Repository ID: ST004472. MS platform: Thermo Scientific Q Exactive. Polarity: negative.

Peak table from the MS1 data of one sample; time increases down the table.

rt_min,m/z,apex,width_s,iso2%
2.70,509.288,8.2e5,8,-
2.70,510.289,4.6e5,8,-
2.70,433.226,2.5e5,6,-
2.70,167.037,2.2e5,2,-
2.70,134.894,2.1e5,18,-
2.70,479.373,1.7e5,4,-
2.70,212.137,1.7e5,4,-
2.70,311.295,1.7e5,2,-
2.70,316.074,1.4e5,5,-
2.70,477.248,1.2e5,4,-
2.70,118.030,1.1e5,18,-
2.70,476.237,1.1e5,2,-
2.70,494.257,1.1e5,11,-
2.70,371.065,6.0e5,5,-
2.70,200.075,5.1e5,5,-
2.70,515.431,3.0e5,3,-
2.70,387.211,2.9e5,5,-
2.70,253.087,2.1e5,10,-
2.70,343.992,2.0e5,8,-
2.70,141.092,2.0e5,8,-
2.70,641.572,1.5e5,4,-
2.70,195.024,1.5e5,5,-
2.70,367.212,1.4e5,5,-
2.70,279.160,1.4e5,5,-
2.70,661.541,1.3e5,3,-
2.70,297.170,1.1e5,2,-
2.70,434.006,1.1e5,6,-
2.71,221.154,6.3e5,5,-
2.71,237.092,6.3e5,6,-
2.71,300.986,3.7e5,3,-
2.71,560.399,3.0e5,3,-
2.71,514.274,2.5e5,4,-
2.71,107.050,2.5e5,6,-
2.71,404.299,2.5e5,3,-
2.71,389.076,1.5e5,3,-
2.71,242.176,1.3e5,5,-
2.71,167.144,1.1e5,4,-
2.71,286.603,1.0e5,3,-
2.71,219.139,9.9e4,4,-
2.71,361.187,8.0e5,5,-
2.71,405.207,6.4e5,5,-
2.71,359.165,6.1e5,7,-
2.71,267.090,4.5e5,22,-
2.71,269.118,3.6e5,5,-
2.71,71.013,2.5e5,9,-
2.71,359.046,2.0e5,3,-
2.71,343.134,1.7e5,6,-
2.71,639.555,1.7e5,2,-
2.71,476.276,1.4e5,2,-
2.71,533.288,1.3e5,8,-
2.71,469.134,1.2e5,2,-
2.71,521.082,1.1e5,5,-
2.71,517.337,1.1e5,2,-
2.71,339.139,9.8e4,5,-
2.72,613.540,5.5e5,4,-
2.72,461.118,4.5e5,4,103
2.72,501.416,3.4e5,3,-
2.72,418.605,3.2e5,3,-
2.72,475.234,3.1e5,4,-
2.72,299.026,3.1e5,7,-
2.72,243.196,2.2e5,4,-
2.72,637.541,2.0e5,4,-
2.72,621.400,2.0e5,4,-
2.72,349.167,1.9e5,9,-
2.72,542.242,1.8e5,4,-
2.72,532.367,1.7e5,4,-
2.72,149.060,1.7e5,4,-
2.72,418.017,1.6e5,4,-
2.72,140.986,1.4e5,6,-
2.72,112.985,1.3e5,17,-
2.72,254.881,1.3e5,2,-
2.72,252.884,1.2e5,2,-
2.72,227.129,1.2e5,5,-
2.72,448.064,1.1e5,3,-
2.72,611.245,1.1e5,3,-
2.72,301.166,6.3e5,4,-
2.72,213.149,5.5e5,5,-
2.72,438.294,2.5e5,4,-
2.72,467.242,2.5e5,5,-
2.72,477.112,1.9e5,3,-
2.72,329.096,1.9e5,5,-
2.72,431.338,1.8e5,3,-
2.73,404.310,8.0e5,7,-
2.73,224.027,7.0e5,5,-
2.73,418.599,4.2e5,3,-
2.73,262.620,4.0e5,6,-
2.73,400.305,2.6e5,4,-
2.73,260.082,2.2e5,2,-
2.73,337.669,1.9e5,3,-
2.73,514.262,1.6e5,5,-
2.73,135.012,1.2e5,5,-
2.73,125.097,1.1e5,4,-
2.73,229.044,1.1e5,3,-
2.73,264.008,1.1e5,6,-
2.73,217.011,1.1e5,3,-
2.73,179.034,6.8e5,8,-
2.73,190.007,3.7e5,4,-
2.73,376.270,3.5e5,6,-
2.73,337.167,2.7e5,10,-
2.73,379.015,2.0e5,12,-
2.73,225.092,2.0e5,3,-
2.73,98.024,2.0e5,18,-
2.73,455.174,1.9e5,3,-
2.73,421.299,1.7e5,2,-
2.73,208.043,1.4e5,3,-
2.74,496.272,5.1e5,6,-
2.74,459.332,4.3e5,4,-
2.74,397.185,4.0e5,6,-
2.74,91.022,3.4e5,2,-
2.74,511.304,2.7e5,5,-
2.74,80.965,2.1e5,2,-
2.74,122.037,2.1e5,3,-
2.74,697.285,2.0e5,4,-
2.74,127.112,1.4e5,2,-
2.74,258.991,1.4e5,1,-
2.74,294.985,1.3e5,4,-
2.74,437.289,8.7e5,6,-
2.74,314.975,3.1e5,9,-
2.74,144.111,2.9e5,5,-
2.74,479.110,2.2e5,5,-
2.74,491.278,1.9e5,2,-
2.74,309.101,1.6e5,5,-
2.74,457.226,1.5e5,5,-
2.74,263.122,1.5e5,5,-
2.74,599.246,1.4e5,2,-
2.75,454.171,7.9e5,6,-
2.75,357.301,6.9e5,7,-
2.75,456.168,6.6e5,6,-
2.75,473.383,4.1e5,5,-
2.75,172.991,3.9e5,10,-
2.75,695.563,3.9e5,4,-
2.75,116.928,3.3e5,3,-
2.75,481.256,2.5e5,5,-
2.75,349.086,2.4e5,5,-
2.75,463.306,2.3e5,7,-
2.75,609.509,2.2e5,9,-
2.75,363.165,2.0e5,3,-
2.75,102.027,2.0e5,6,-
2.75,100.737,1.9e5,6,-
2.75,723.594,1.7e5,2,-
2.75,390.546,6.7e5,2,-
2.75,265.074,6.2e5,32,-
2.75,372.274,4.6e5,6,-
2.75,135.971,4.2e5,21,-
2.75,255.365,2.6e5,2,-
2.75,250.993,2.5e5,7,-
2.75,241.063,1.9e5,6,-
2.75,344.156,1.8e5,3,-
2.75,181.017,1.6e5,4,-
2.75,715.607,1.6e5,3,-
2.76,250.001,5.9e5,9,-
2.76,82.954,4.1e5,8,-
2.76,240.064,3.1e5,6,-
2.76,483.167,1.5e5,4,-
2.76,390.041,7.7e5,2,-
2.76,667.531,6.0e5,4,-
2.76,687.578,4.2e5,4,-
2.76,237.149,3.9e5,5,-
2.76,373.258,3.6e5,6,-
2.76,190.014,2.9e5,7,-
2.76,188.075,2.6e5,4,-
2.76,556.330,2.5e5,4,-
2.76,406.210,2.0e5,6,-
2.76,330.273,2.0e5,5,-
2.76,305.119,1.7e5,3,-
2.76,209.097,1.6e5,3,-
2.77,223.134,7.6e5,7,-
2.77,420.296,7.5e5,7,-
2.77,594.240,6.4e5,6,-
2.77,265.148,5.0e5,5,-
2.77,96.960,4.5e5,5,-
2.77,297.614,3.6e5,4,-
2.77,122.975,3.0e5,9,-
2.77,503.207,2.9e5,5,-
2.77,401.291,2.9e5,4,-
2.77,530.278,2.8e5,4,-
2.77,246.007,2.4e5,8,-
2.77,167.034,2.0e5,11,-
2.77,353.232,1.5e5,3,-
2.77,669.163,1.4e5,6,-
2.77,93.034,6.8e5,6,-
2.77,233.012,3.7e5,4,-
2.77,410.221,3.2e5,6,-
2.77,130.944,2.4e5,12,-
2.77,137.986,2.3e5,2,-
2.77,357.206,1.9e5,3,-
2.77,241.217,1.8e5,3,-
2.77,91.022,1.7e5,3,-
2.77,391.545,1.6e5,4,-
2.77,241.144,1.5e5,6,-
2.77,123.045,1.4e5,6,-
2.77,258.116,1.3e5,2,-
2.77,349.202,1.2e5,12,-
2.78,390.053,8.3e5,4,-
2.78,392.265,5.8e5,6,-
2.78,112.955,5.5e5,8,-
2.78,137.024,3.6e5,6,-
2.78,285.270,3.4e5,8,-
2.78,429.195,2.8e5,6,-
2.78,311.168,2.5e5,3,-
